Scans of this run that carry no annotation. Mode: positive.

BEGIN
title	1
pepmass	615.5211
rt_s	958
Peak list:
- 69.068: 46
- 81.068: 61
- 81.086: 29
- 83.085: 37
- 95.086: 253
- 107.085: 41
- 109.101: 630
- 111.116: 50
- 121.101: 48
- 123.115: 158
- 127.113: 70
- 135.116: 116
- 137.131: 111
- 139.113: 51
- 147.119: 28
- 149.132: 195
- 151.149: 46
- 153.123: 30
- 163.147: 164
- 165.121: 35
- 165.162: 113
- 175.149: 52
- 177.163: 135
- 179.178: 28
- 189.166: 29
- 191.178: 53
- 203.183: 47
- 217.192: 118
- 221.191: 29
- 231.205: 29
- 271.240: 56
- 273.258: 272
- 274.257: 47
- 289.253: 88
- 291.267: 999
- 292.268: 148
END

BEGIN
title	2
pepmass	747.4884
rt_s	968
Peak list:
- 133.095: 68
- 135.114: 92
- 147.123: 81
- 161.135: 51
- 175.152: 60
- 211.145: 47
- 213.161: 62
- 257.226: 113
- 267.212: 145
- 269.225: 281
- 271.244: 96
- 285.222: 217
- 286.216: 70
- 287.237: 646
- 288.236: 115
- 289.265: 68
- 303.229: 144
- 305.243: 229
- 319.221: 142
- 337.239: 48
- 375.255: 60
- 389.230: 73
- 390.276: 54
- 393.250: 86
- 425.254: 58
- 657.465: 54
- 675.458: 999
- 676.463: 486
- 677.467: 179
- 678.466: 77
- 693.473: 414
- 693.644: 72
- 694.471: 206
- 695.477: 137
- 696.493: 48
- 711.466: 50
END

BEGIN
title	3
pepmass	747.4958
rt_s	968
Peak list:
- 95.082: 29
- 121.106: 30
- 187.150: 32
- 201.162: 33
- 205.188: 28
- 257.228: 107
- 267.210: 127
- 269.225: 209
- 270.230: 27
- 271.236: 58
- 273.213: 40
- 285.217: 189
- 286.217: 43
- 287.235: 460
- 288.239: 60
- 289.252: 75
- 301.224: 27
- 303.226: 75
- 305.248: 156
- 306.249: 42
- 321.247: 37
- 389.230: 49
- 390.227: 28
- 391.238: 37
- 657.459: 52
- 658.449: 36
- 675.461: 999
- 676.463: 462
- 677.463: 157
- 678.467: 52
- 693.472: 367
- 694.470: 293
- 695.479: 103
- 696.484: 59
- 711.489: 37
- 712.480: 34
END

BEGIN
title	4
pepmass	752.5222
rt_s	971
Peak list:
- 95.090: 33
- 109.101: 98
- 123.125: 38
- 135.115: 35
- 147.113: 38
- 149.134: 34
- 175.148: 53
- 189.168: 32
- 207.137: 29
- 257.226: 62
- 267.218: 35
- 271.240: 71
- 273.254: 42
- 273.292: 33
- 274.247: 28
- 275.253: 51
- 285.229: 84
- 286.220: 33
- 289.248: 34
- 303.233: 457
- 304.234: 155
- 305.230: 40
- 321.242: 999
- 322.244: 277
- 323.246: 59
- 339.253: 183
- 340.252: 94
- 375.248: 56
- 377.301: 27
- 390.288: 27
- 409.247: 29
- 697.505: 320
- 698.510: 174
- 699.484: 55
- 715.485: 33
- 715.535: 43
END

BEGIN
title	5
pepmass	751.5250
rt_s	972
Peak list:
- 109.099: 48
- 135.117: 30
- 137.132: 25
- 159.117: 36
- 163.146: 32
- 177.164: 29
- 267.206: 25
- 269.217: 31
- 270.232: 25
- 271.246: 35
- 272.240: 26
- 273.260: 53
- 274.258: 26
- 275.232: 43
- 285.223: 65
- 287.239: 66
- 289.246: 35
- 289.277: 34
- 303.232: 366
- 304.232: 108
- 305.242: 29
- 321.242: 999
- 322.243: 256
- 339.251: 154
- 340.248: 42
- 375.252: 40
- 425.263: 35
- 677.465: 45
- 679.492: 33
- 695.472: 51
- 696.498: 25
- 697.500: 288
- 698.504: 169
- 698.598: 57
- 699.504: 34
- 715.486: 33
END

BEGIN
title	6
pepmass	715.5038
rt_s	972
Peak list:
- 95.084: 115
- 109.100: 148
- 110.109: 46
- 121.107: 85
- 123.112: 62
- 124.119: 44
- 135.118: 81
- 149.131: 72
- 163.147: 81
- 175.145: 53
- 177.159: 70
- 179.107: 47
- 247.168: 46
- 257.227: 143
- 257.292: 57
- 267.203: 47
- 269.225: 72
- 271.240: 60
- 273.259: 75
- 275.236: 87
- 285.227: 129
- 287.226: 60
- 289.254: 79
- 293.265: 46
- 303.231: 700
- 304.238: 183
- 307.261: 49
- 321.243: 999
- 322.244: 365
- 339.256: 159
- 340.259: 67
- 373.239: 44
- 393.289: 52
- 661.452: 56
- 697.518: 114
- 698.497: 57
END

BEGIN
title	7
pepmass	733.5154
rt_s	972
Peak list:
- 81.068: 45
- 95.085: 59
- 109.100: 36
- 111.079: 23
- 121.100: 25
- 123.113: 32
- 133.099: 30
- 135.125: 48
- 149.133: 44
- 163.148: 32
- 175.155: 29
- 227.185: 27
- 233.181: 26
- 247.175: 30
- 257.230: 50
- 267.212: 41
- 273.261: 82
- 275.241: 25
- 285.220: 120
- 287.230: 34
- 289.246: 58
- 291.256: 32
- 303.230: 553
- 304.229: 96
- 304.286: 44
- 305.240: 23
- 321.243: 999
- 322.241: 200
- 323.248: 35
- 339.269: 80
- 340.259: 25
- 375.252: 35
- 377.277: 40
- 425.244: 55
- 697.493: 41
- 698.508: 29
END

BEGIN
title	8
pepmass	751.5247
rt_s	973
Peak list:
- 81.068: 22
- 109.103: 26
- 123.117: 45
- 135.115: 27
- 149.130: 29
- 163.148: 30
- 257.229: 59
- 267.209: 31
- 271.245: 36
- 273.252: 57
- 275.240: 28
- 285.219: 95
- 286.228: 24
- 287.232: 40
- 288.242: 27
- 289.252: 38
- 293.250: 22
- 303.230: 428
- 304.238: 81
- 305.241: 32
- 321.242: 999
- 322.246: 212
- 323.252: 23
- 339.252: 234
- 340.253: 41
- 375.256: 20
- 677.460: 26
- 696.506: 22
- 697.504: 273
- 698.501: 143
- 699.501: 37
END

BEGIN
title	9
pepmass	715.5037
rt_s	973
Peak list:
- 81.072: 38
- 95.087: 71
- 107.087: 53
- 109.101: 122
- 121.101: 49
- 123.117: 55
- 135.115: 72
- 137.128: 52
- 149.131: 82
- 161.132: 36
- 175.140: 49
- 193.150: 38
- 247.167: 46
- 257.234: 49
- 267.207: 39
- 269.226: 58
- 271.243: 37
- 273.256: 55
- 275.231: 65
- 285.219: 121
- 286.228: 36
- 287.237: 60
- 288.234: 37
- 289.251: 183
- 290.251: 62
- 303.234: 570
- 304.239: 108
- 305.245: 51
- 307.265: 75
- 321.243: 999
- 322.244: 262
- 339.251: 152
- 340.255: 42
- 377.270: 46
- 697.479: 95
- 698.479: 65
END

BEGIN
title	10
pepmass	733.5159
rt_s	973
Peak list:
- 95.085: 30
- 97.099: 21
- 107.083: 29
- 109.102: 42
- 121.103: 25
- 123.114: 22
- 133.111: 23
- 135.120: 25
- 147.117: 20
- 149.131: 42
- 163.152: 37
- 173.127: 20
- 175.147: 25
- 177.163: 43
- 179.101: 21
- 257.228: 46
- 265.185: 22
- 273.257: 54
- 275.233: 56
- 285.224: 86
- 287.233: 28
- 289.255: 53
- 303.232: 472
- 304.234: 115
- 305.239: 29
- 307.262: 21
- 321.243: 999
- 322.244: 222
- 323.244: 46
- 339.252: 86
- 375.244: 33
- 425.268: 46
- 426.248: 30
- 697.500: 76
- 698.504: 54
- 698.713: 21
END

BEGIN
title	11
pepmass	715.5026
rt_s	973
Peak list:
- 95.084: 55
- 109.100: 109
- 119.084: 39
- 121.102: 96
- 135.117: 72
- 147.114: 35
- 149.131: 76
- 161.128: 64
- 163.149: 84
- 177.162: 46
- 217.196: 39
- 247.165: 44
- 257.222: 44
- 267.210: 35
- 269.254: 34
- 271.244: 66
- 273.261: 39
- 275.236: 99
- 285.219: 174
- 286.222: 38
- 287.235: 66
- 289.251: 280
- 290.254: 98
- 291.245: 34
- 293.249: 52
- 303.232: 574
- 304.234: 140
- 307.263: 62
- 321.242: 999
- 322.249: 251
- 339.252: 179
- 340.255: 34
- 373.222: 34
- 679.487: 36
- 697.502: 67
- 698.541: 37
END

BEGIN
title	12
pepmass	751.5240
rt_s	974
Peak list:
- 95.085: 21
- 109.106: 31
- 123.116: 24
- 135.115: 23
- 149.132: 27
- 257.222: 30
- 267.206: 30
- 270.238: 21
- 271.238: 32
- 273.257: 46
- 275.245: 32
- 285.221: 58
- 286.229: 21
- 287.235: 23
- 289.254: 38
- 293.248: 22
- 303.231: 413
- 304.239: 63
- 307.258: 23
- 321.241: 999
- 322.246: 263
- 323.240: 30
- 339.254: 232
- 340.255: 36
- 340.297: 34
- 377.267: 21
- 679.481: 24
- 697.506: 319
- 698.510: 126
- 699.487: 35
END

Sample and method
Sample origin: Eremophila galeata
MS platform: micrOTOF-Q II
Setting: eremean
Material: leaf extract
Phylogenetic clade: h11
Dataset: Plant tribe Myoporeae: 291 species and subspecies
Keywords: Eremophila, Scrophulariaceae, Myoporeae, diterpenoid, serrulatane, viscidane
